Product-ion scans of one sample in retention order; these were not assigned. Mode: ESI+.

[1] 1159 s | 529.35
343.15: 87 | 361.11: 999 | 393.14: 131 | 470.98: 96 | 483.19: 125 | 485.23: 160 | 498.37: 106 | 510.37: 97 | 511.38: 213 | 512.29: 97

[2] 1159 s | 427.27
185.06: 999 | 315.01: 832 | 320.98: 357 | 367.29: 429 | 369.24: 632 | 382.27: 327 | 391.33: 479 | 395.21: 662 | 408.32: 426 | 409.34: 893

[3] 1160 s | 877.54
685.66: 94 | 754.55: 65 | 797.82: 67 | 798.67: 345 | 799.62: 170 | 815.84: 130 | 816.61: 920 | 817.63: 844 | 858.50: 999 | 859.59: 260

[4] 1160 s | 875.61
623.62: 28 | 735.75: 33 | 753.72: 54 | 797.67: 546 | 798.69: 26 | 815.59: 877 | 816.51: 31 | 839.26: 35 | 857.58: 999 | 858.61: 41

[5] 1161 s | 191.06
133.07: 91 | 134.95: 96 | 145.02: 74 | 148.07: 121 | 159.00: 76 | 160.00: 191 | 163.00: 999 | 173.01: 79 | 175.98: 423 | 191.08: 149

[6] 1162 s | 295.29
181.03: 136 | 207.13: 457 | 233.17: 187 | 235.12: 999 | 237.01: 761 | 248.97: 156 | 251.14: 145 | 262.95: 992 | 277.18: 628 | 281.12: 168

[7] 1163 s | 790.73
286.19: 999 | 304.31: 739 | 700.51: 174 | 730.55: 151 | 738.14: 127 | 748.37: 132 | 758.59: 240 | 771.71: 175 | 772.63: 929 | 773.73: 218

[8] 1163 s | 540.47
361.26: 98 | 372.30: 602 | 373.37: 154 | 390.37: 977 | 391.49: 171 | 508.30: 67 | 510.26: 156 | 522.50: 999 | 523.53: 270 | 540.36: 74

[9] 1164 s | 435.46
227.10: 448 | 249.24: 328 | 299.08: 430 | 305.10: 539 | 368.84: 374 | 377.11: 418 | 399.06: 727 | 403.13: 503 | 417.19: 999 | 426.31: 362

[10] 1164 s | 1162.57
858.80: 428 | 928.96: 280 | 1025.48: 327 | 1073.23: 269 | 1114.77: 274 | 1122.44: 470 | 1123.99: 430 | 1147.68: 449 | 1148.52: 999 | 1150.69: 287

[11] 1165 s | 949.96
812.88: 677 | 840.84: 596 | 890.77: 438 | 903.33: 448 | 913.15: 518 | 926.66: 454 | 929.95: 852 | 931.83: 703 | 939.96: 851 | 941.82: 999

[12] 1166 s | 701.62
212.20: 34 | 213.19: 71 | 605.51: 35 | 623.50: 300 | 624.58: 40 | 641.51: 506 | 642.54: 53 | 683.56: 999 | 684.52: 149 | 701.63: 132

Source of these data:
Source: Actaea racemosa
Instrument: LTQ XL
Preparation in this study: Plant material and supplements extracted; some extracts fractionated by water-methanol steps; analysed by LC-MS/MS on an LTQ XL.
Material: commercial supplement
Project: Analysis of botanicals and botanical supplements by LC-MS/MS-based molecular networking: approaches for annotating plant metabolites and authentication
Accession: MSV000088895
